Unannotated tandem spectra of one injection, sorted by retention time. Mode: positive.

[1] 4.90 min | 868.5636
strong (>30%): 722.4056 723.3740
medium (5-30%): 414.1487 415.1284 724.4405 850.4907
weak (<5%): 378.1292 379.1892 396.1065 397.1143 416.1335 576.2669 577.3460 704.3924 720.4320 721.4189 848.4583 851.5056 866.4648

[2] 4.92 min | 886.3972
strong (>30%): 396.1054 412.1308 738.3542 739.4771 740.4011 848.1188 868.2734 884.4769
medium (5-30%): 340.1847 430.1045 432.1374 569.3428 582.6469 603.8655 652.3531 653.8658 694.1925 696.0218 722.5007 723.2594 741.4683 745.2184 763.4904 832.0532 866.4178 867.0231 869.3739 884.7154

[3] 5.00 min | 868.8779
strong (>30%): 722.4283 850.4879 851.4836
medium (5-30%): 396.1343 414.1377 704.3986 705.3881 723.4035 724.3695 848.5034 852.4746
weak (<5%): 378.0927 380.0398 381.2283 398.0795 415.0870 548.8659 567.9783 585.1544 604.2885 706.4896 711.0089 720.3762 721.3585 803.2198 848.0738 849.3620 866.4028

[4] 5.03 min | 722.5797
strong (>30%): 414.1066 576.2849 704.4069 705.3260
medium (5-30%): 382.8655 396.0686 397.0006 412.0544 415.1205 424.8562 450.9460 526.7405 577.2148 578.2301 596.0908 632.0844 634.0530 648.1158 657.8969 661.2642 684.3710 687.1734 690.2503 702.0237 702.7902 703.3291 706.3492 711.6835

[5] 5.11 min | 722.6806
strong (>30%): 414.1301 576.2375 577.3143 704.4306 705.3826
medium (5-30%): 378.1582 396.0773 397.0528 398.2284 415.1940 416.2113 495.1157 559.3034 559.9281 565.8970 578.2859 630.2090 646.3743 647.2390 654.1195 677.2664 685.2941 691.3988 702.1747 702.9930 703.4063 706.3097 720.3643

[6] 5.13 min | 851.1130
strong (>30%): 364.1165 704.4003 705.3833 706.3842
medium (5-30%): 365.1568 378.0694 379.1784 380.0919 396.1771 397.1224 398.1597 707.3493
weak (<5%): 356.3655 379.3221 381.2422 488.7408 560.2654 569.1451 617.8032 688.3118 733.0701 776.4361 811.1782 813.1174 814.2625 822.4698 830.4596 833.1559

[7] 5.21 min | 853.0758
strong (>30%): 706.4540 707.4042
medium (5-30%): 398.1924 399.1880 706.6625 708.3806
weak (<5%): 366.1561 380.2010 400.2226 560.2909 561.2908

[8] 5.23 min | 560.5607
strong (>30%): 398.1497
medium (5-30%): 366.1412 380.1395 399.1711
weak (<5%): 239.0939 278.9882 367.1563 381.1501 382.2094 384.1937 400.1213 412.9598 440.1468 440.3445 530.1779 544.2682

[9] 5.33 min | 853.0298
strong (>30%): 706.4304 707.4109
medium (5-30%): 398.1814 708.4335
weak (<5%): 366.1475 380.1533 381.1231 399.1812 560.3196 832.4407

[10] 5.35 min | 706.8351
strong (>30%): 398.1715 560.2698 561.2899
medium (5-30%): 380.1551 399.0937 399.2690 562.3180
weak (<5%): 213.1158 366.1265 367.1755 384.0488 400.1673 498.9927 544.2737 588.2402 602.4283 667.6788

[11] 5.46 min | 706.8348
strong (>30%): 398.1664 560.2844 561.2986
medium (5-30%): 380.1780 399.1305
weak (<5%): 330.0853 366.0631 367.1168 380.9474 381.2127 400.1657 409.9967 423.8969 425.1451 558.2914 562.3251 578.0660 616.6791 650.9741 669.3731 669.9926 674.3785 685.5397 686.2332 687.0966 687.6195 688.4229 704.4932

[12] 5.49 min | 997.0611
strong (>30%): 764.4716 834.5475 852.5374 853.4890 978.5693
medium (5-30%): 706.4694 707.4486 708.5240 734.4628 735.4504 748.5189 765.5210 835.5437 836.5458 850.5372 851.5150 854.5500 976.5798 979.5359 980.5084
weak (<5%): 380.2277 398.2250 426.1617 688.4601 749.4216 766.4908 977.6062 994.5739

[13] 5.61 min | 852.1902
strong (>30%): 706.4415 707.4100
medium (5-30%): 380.1510 398.1609 708.3536 832.5190
weak (<5%): 366.2305 382.2420 399.1705 560.3030 561.3644 588.3540 618.4022 619.4650 688.3820 689.4047 691.5590 704.4316 705.5004 749.4636 776.2878 776.5226 777.3657 777.6714 833.0012 833.4176 834.5353 850.4308

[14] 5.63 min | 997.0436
strong (>30%): 834.4890 852.4961 853.5353 978.5721
medium (5-30%): 699.1608 706.4071 707.4267 708.4186 734.4711 735.4534 764.4565 765.3796 835.5389 850.5972 854.5521 949.5686 979.5295 980.6674 994.5695
weak (<5%): 398.1407 748.3621 766.5314 836.4392 851.4531 851.6256 950.5776 959.3116 977.3252

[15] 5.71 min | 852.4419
strong (>30%): 706.4436 707.3657
medium (5-30%): 398.1758 708.4075 776.4662 850.4998
weak (<5%): 380.1285 399.1417 560.2787 561.2680 570.3774 643.4653 688.5035 689.4060 704.4962 705.4321 764.4791 765.3308 777.4371 816.1191 832.1151 833.1666 834.4385 837.7814 840.5816

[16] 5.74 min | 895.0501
strong (>30%): 317.9273 333.9298 578.1436 596.1498 614.1573 615.1757
medium (5-30%): 289.9644 305.9584 315.9576 331.9517 334.9258 335.9593 455.9386 473.9185 534.0949 552.1459 560.0953 576.1570 579.1357 594.1487 597.1223 612.1859 613.2480 876.3062
weak (<5%): 271.9702 278.0402 297.9503 306.9459

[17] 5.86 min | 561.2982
strong (>30%): 199.0311 244.9956 263.0110 280.9529
medium (5-30%): 156.9937 163.0272 166.9931 171.0699 173.1414 185.0628 189.0783 196.9194 203.0640 209.0674 217.0540 219.0530 226.9889 227.9970 236.1785 245.9226 246.2030 264.0764 280.1023
weak (<5%): 158.9908 163.2006 169.0537 177.9516 390.3885

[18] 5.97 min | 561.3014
strong (>30%): 199.0305 245.0144 263.0091 280.9597
medium (5-30%): 163.1049 171.1050 183.0311 185.0726 209.0653 217.0016 227.0317 246.0153
weak (<5%): 157.0603 159.1097 161.0521 165.0217 173.0398 178.9572 181.0428 186.1303 189.0508 200.0560 201.0868 202.9872 228.0497 263.9644 279.9090 281.9396

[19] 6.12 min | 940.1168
strong (>30%): 612.1498 613.1768 614.1363 615.1526 658.1765 659.1332 660.1343 892.2834
medium (5-30%): 315.9193 316.9178 317.9038 318.9790 331.8864 332.9438 333.9103 379.8651 380.8860 473.9099 513.0189 594.1993 596.0958 657.7040 659.4017 660.7133 661.1201 891.3808 892.9371 893.3411

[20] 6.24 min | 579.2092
strong (>30%): 495.9662 497.9909 559.9398
medium (5-30%): 283.7411 300.9616 315.9595 329.0216 336.8033 346.2429 399.9749 419.0674 437.2405 438.1161 439.8355 440.4596 448.1157 496.8864 513.0189 525.3400 541.1453 543.1145 547.2552 548.1806 552.2147 559.2105 560.2568 561.1534 562.0346

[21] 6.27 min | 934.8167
strong (>30%): 333.9078 472.9937 546.1194 547.9905 610.1439 611.1431 652.1148 653.1649 656.0152 656.8776 675.3582 753.0218 849.1154 873.1804 879.1639 888.2706 889.3444 892.0933 893.8392 914.4951 915.1987 925.0563
medium (5-30%): 504.0010 580.2997 608.0237 628.9286 645.2097 915.7452

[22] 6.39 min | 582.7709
strong (>30%): 302.9565 333.9635 334.9414 335.9619
medium (5-30%): 235.8940 264.9288 271.8134 279.8964 285.7720 300.9724 301.9537 320.8655 331.8929 333.6534 357.8032 361.8387 426.9907 437.9920 468.0594 481.0813 501.0226 536.0014 562.3032 563.2057 564.2191 566.2719 569.5096 570.3341

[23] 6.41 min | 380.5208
strong (>30%): 362.1136
medium (5-30%): 222.9486 246.0757 259.0753 336.0531 343.9930 345.0914 350.1306 360.0947 363.0717
weak (<5%): 119.1158 142.9282 147.0136 156.9576 158.9592 166.9591 176.0840 177.1307 189.0213 212.9912 231.1156 240.9905 242.0217 266.1466 328.0851 332.1210 336.9593 361.2112

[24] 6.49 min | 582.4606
strong (>30%): 302.9686 319.9160
medium (5-30%): 269.0535 300.9642 320.9625 331.9640 334.0027 335.0254
weak (<5%): 185.8786 315.9750 317.9030 324.3669 333.0407 387.8965 398.0536 427.0314 441.9913 451.1865 466.1615 480.1313 506.1116 511.0861 523.1163 525.0857 529.2273 538.1486 563.0103 564.0198

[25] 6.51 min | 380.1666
strong (>30%): 362.0926
medium (5-30%): 213.0389 344.1210 345.0585 350.0809 360.0832 363.0474
weak (<5%): 107.1066 127.9904 135.0453 145.0483 160.0840 175.0721 176.9707 182.1399 198.9843 200.9752 210.9273 215.1334 216.9054 218.1779 226.0842 230.8342 258.9814 263.9935 271.0219 359.7501 361.0023

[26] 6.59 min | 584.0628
strong (>30%): 302.9572 334.0425 336.0092 565.2188 566.1019 567.1729
medium (5-30%): 171.8031 217.9592 253.8658 280.8914 289.9161 303.9341 320.0410 331.8969 335.1688 337.0559 338.1468 358.1783 373.7406 373.9971 480.8971 501.1780 505.8654 513.9003 526.3434 542.7719 554.1158 564.0363

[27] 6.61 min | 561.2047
strong (>30%): 279.0123 280.1504
medium (5-30%): 173.8654 198.8904 199.0638 227.0102 245.0129 246.9592 280.9278 305.0067 307.1022 333.8655 378.7451 392.9516 403.0453 434.9908 449.8659 477.0247 498.1160 514.9905 520.2095 524.0553 525.0533 530.0760 539.7798 541.0637 542.0543 544.1354

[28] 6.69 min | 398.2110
strong (>30%): 218.8967 325.1160 377.9312 379.0947 380.0795
medium (5-30%): 161.1980 169.0223 171.0218 185.0528 185.9592 227.1150 296.1154 309.1158 309.9586 335.0529 335.8775 336.0240 337.0222 338.0519 353.7086 353.9811 369.8336 382.3048 395.7701
weak (<5%): 142.9900 254.9555 291.9856 382.0503

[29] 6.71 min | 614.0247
strong (>30%): 193.9280 249.0217 269.1155 333.1780 334.1720 335.9048 373.9905 437.0840 446.9593 458.9284 500.2718 519.3315 521.9269 531.0820 532.6790 549.1630 551.1426 555.8553 566.1643 578.5847 586.1407 593.9418 594.1398 594.3524 595.0362 596.1827 597.3547 603.7111

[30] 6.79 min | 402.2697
strong (>30%): 384.0640
medium (5-30%): 235.8654 271.9402 290.9592 304.1469 316.1018 364.9592 382.0614 382.9600 383.7429 384.9637 387.8343
weak (<5%): 121.1152 133.0760 162.1152 170.0213 206.0216 288.8661 290.0053 298.1155 300.0841 313.0514 339.1154 344.9265 370.1765 373.9591 383.2031 398.2086

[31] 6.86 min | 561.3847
strong (>30%): 199.0741 227.0193 244.9836 263.0502 280.9681
medium (5-30%): 156.1737 157.0165 158.9907 163.0628 171.0541 181.0167 185.0738 200.0385 201.1684 217.0353 245.9801 280.3032 476.2807 515.2668 541.0900 544.3342
weak (<5%): 160.9907 165.0002 200.9863 209.1331 333.8690 512.8435 543.1323

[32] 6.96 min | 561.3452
strong (>30%): 199.0180 227.0842 235.9011 236.9906 245.0070 281.0625 378.8966 388.9001 479.0474 496.2109 515.8341 519.8342 541.2836 543.0267 545.1809
medium (5-30%): 199.9594 208.9588 280.2896 281.2942 319.8958 326.0011 416.8976 453.0846 463.9906 483.0217 497.1698 513.8032 544.1371

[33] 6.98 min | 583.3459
strong (>30%): 259.3031 263.7718 282.8342 287.0020 297.0218 301.0024 305.8965 335.9323 362.0720 389.8657 438.9405 442.2716 462.9018 475.1468 500.9262 511.0535 519.2102 524.1473 524.9291 526.1503 534.9036 546.8341 555.1781 555.7407 563.1797 563.5885 564.1462 574.4633

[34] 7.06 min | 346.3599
strong (>30%): 129.9707 147.0121 201.0320 215.0538 216.1399 217.0149 225.2447 243.0629 276.0711 328.0722
medium (5-30%): 104.0739 107.0332 111.1290 133.0607 144.9812 158.1780 171.0218 172.8997 186.9976 199.2525 225.0494 237.9903 259.9592 261.8030 264.0320 277.0221 317.1155 329.1776

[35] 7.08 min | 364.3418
strong (>30%): 346.0531
medium (5-30%): 119.1069 147.0689 215.1374 217.0276 243.0161 328.1425 347.0298
weak (<5%): 104.9906 130.0964 131.0267 135.0517 145.1277 150.9596 159.0992 161.0907 179.8994 193.0342 200.9805 212.9692 216.1089 218.0799 225.0548 244.0895 261.0154 264.1017 288.1472 345.2143

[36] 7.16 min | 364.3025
strong (>30%): 346.1120 347.0381
medium (5-30%): 104.0727 130.0666 156.9894 172.9905 193.0376 201.0217 217.0992 242.9391 261.0161 261.8968 307.2733 344.0595
weak (<5%): 121.1317 135.0427 159.0408 162.9354 179.0841 189.1476 203.1153 215.1083 229.9592 232.9611 238.9904 321.9954 328.1152 345.1089

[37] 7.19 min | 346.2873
strong (>30%): 240.0883 241.1389
medium (5-30%): 128.1393 140.1095 171.1452 192.9902 193.1832 200.9585 215.9909 224.9280 242.0243 264.0221 285.0042 315.7580 328.1129 328.9590
weak (<5%): 107.0842 163.9275 174.9579 242.9900 243.2136 285.2900 300.8332

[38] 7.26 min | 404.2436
strong (>30%): 316.9122 386.0848
medium (5-30%): 179.9432 194.9910 201.1773 236.9277 266.1582 271.8342 275.9278 326.1469 332.9294 333.9589 334.9591 343.0532 348.0536 361.8647 377.0219 379.1523 384.0164 385.1077 385.7404 387.1471 387.9282 400.0734
weak (<5%): 187.0182 218.9586 358.1761 380.0233

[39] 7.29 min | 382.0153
strong (>30%): 362.0578 364.1113
medium (5-30%): 211.9281 240.9539 249.9904 333.0221 336.0848 338.9348 346.1279 347.0220 350.0682 363.1582
weak (<5%): 108.9903 130.9258 147.0216 150.9547 169.1782 191.0407 214.9025 232.9723 238.0205 244.7780 260.0227 276.9415 278.8971 332.0856 344.0839 362.7470

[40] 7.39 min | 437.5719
strong (>30%): 173.0714 177.0215 183.1055 208.9850 212.9857 228.9909 242.9722 257.8341 267.0232 271.1155 282.9838 283.9880 284.8755 285.0830 292.9771 307.1468 319.0024 336.9061 360.9297 379.9146 391.1158 401.2094 402.9967 408.1449 417.7132 417.9827 420.0798 421.2007

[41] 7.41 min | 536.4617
strong (>30%): 518.1523 519.1935
medium (5-30%): 183.9711 265.1466 410.8970 444.7411 452.8762 473.3375 476.2092 477.0677 487.9073 500.1116 501.1748 504.0372 515.2098 516.2710 517.1603
weak (<5%): 273.7095 291.9905 340.7715 360.0218 400.1155 413.0532 454.4594 473.8656 490.3416 499.3341 500.8360

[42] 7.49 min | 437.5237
strong (>30%): 189.9282 196.8655 212.9658 244.8654 283.9724 285.0193 303.0808 328.0532 360.0221 408.0531 419.0219 420.8916
medium (5-30%): 127.9904 179.1779 204.9903 211.0845 255.0624 264.8968 291.0530 316.9910 321.1628 374.9355 379.1156 382.4331 399.1375 418.0222 418.2679 419.2573

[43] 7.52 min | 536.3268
strong (>30%): 518.2114
medium (5-30%): 162.9279 308.1158 362.2415 382.1154 399.4279 403.9284 487.9953 518.7736 519.1243
weak (<5%): 173.9905 336.0209 337.9283 371.8654 378.0875 385.8648 421.6821 437.7098 454.9591 477.0219 479.1786 488.1497 498.9903 500.0544 500.8338 501.1601 517.1543 519.4032

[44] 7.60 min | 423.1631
strong (>30%): 182.8344 222.9713 225.9905 235.8970 240.9907 251.0217 267.0480 268.9853 295.8027 309.0323 321.0126 323.0218 330.2090 330.9281 335.0844 347.1154 351.0305 354.0529 363.0775 364.0351 368.8849 378.0627 402.9616 404.9081 405.1592 405.8598 406.0836 419.4595

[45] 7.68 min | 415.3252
strong (>30%): 119.0452
medium (5-30%): 116.9533 120.0569 126.9832 133.0038 258.9641 276.9425 278.9199 294.9513 296.0551 397.0843
weak (<5%): 133.1557 135.0508 145.9280 175.9589 216.7706 231.9589 240.9593 246.9322 247.9547 252.0848 276.3027 277.8722 342.2455 353.8971 370.9356 397.9235

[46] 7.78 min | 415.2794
strong (>30%): 119.0551 127.0298 132.9924 241.8031 251.9592 294.9024 309.9735 361.1162 367.0072 375.0531 391.7498
medium (5-30%): 130.0216 151.8342 176.0211 217.1153 226.8322 243.8033 246.9278 266.0513 301.8659 373.7892 396.2699 397.0847
weak (<5%): 151.1050 343.9554

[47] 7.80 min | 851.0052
strong (>30%): 342.9280 428.0530 436.9997 473.0208 650.9932 697.0427 706.3762 803.3444 804.3324 813.3188 815.2789 816.4533 819.0231 830.3827 831.1686
medium (5-30%): 336.7115 488.1038 527.2095 712.8970 741.1808 743.2720 766.2837 770.1713 771.1547 786.4407 804.8965 832.3855 833.3269

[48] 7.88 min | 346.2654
strong (>30%): 116.9279 121.1040 127.9602 129.9478 131.0969 133.0621 135.0616 145.8856 158.0507 159.0365 168.9246 173.0289 187.0891 196.9281 201.0013 214.8842 215.0557 217.0632 224.9833 242.9968 276.0867 276.2483 297.8659 329.1133 330.0933
medium (5-30%): 129.0529 242.0841 289.0843

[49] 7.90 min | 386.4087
strong (>30%): 356.0791 368.0753
medium (5-30%): 357.0833 369.1017
weak (<5%): 122.0764 157.1468 162.8656 222.8967 226.9232 241.0529 360.8344 366.0768 366.8970 367.7148

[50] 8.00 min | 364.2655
strong (>30%): 346.0901
medium (5-30%): 145.0000 147.1465 159.0216 174.9935 176.9353 215.0742 217.9592 242.9422 260.9901 265.8343 266.1816 334.0395 346.9799
weak (<5%): 104.0812 155.0527 165.0531 186.9604 189.0536 213.1464 217.0620 217.2765 234.1154 237.9594 243.1210 260.1157 329.1468 344.1047

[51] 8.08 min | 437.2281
strong (>30%): 302.9492
medium (5-30%): 158.9337 228.9311 303.8641 359.0842 377.0087 407.0132
weak (<5%): 157.0230 168.8969 219.9905 242.9267 255.0218 258.7113 287.7091 364.9590 380.0832 391.0530 418.1467

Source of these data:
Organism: Fungi
MS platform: amaZon X
Preparation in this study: Crude extracts of fungal strains in pure culture analysed by UPLC-ESI-MS/MS on an amaZon X ion trap.
Study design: Crude extracts of many fungal strains isolated from plant root endosphere were profiled by UPLC-ESI-MS/MS for chemotaxonomy. Each run is a different strain in pure culture.
Setting: root endosphere isolate
Method: UPLC-ESI-MS/MS, amaZon X
Material: crude extract of pure fungal culture
Study: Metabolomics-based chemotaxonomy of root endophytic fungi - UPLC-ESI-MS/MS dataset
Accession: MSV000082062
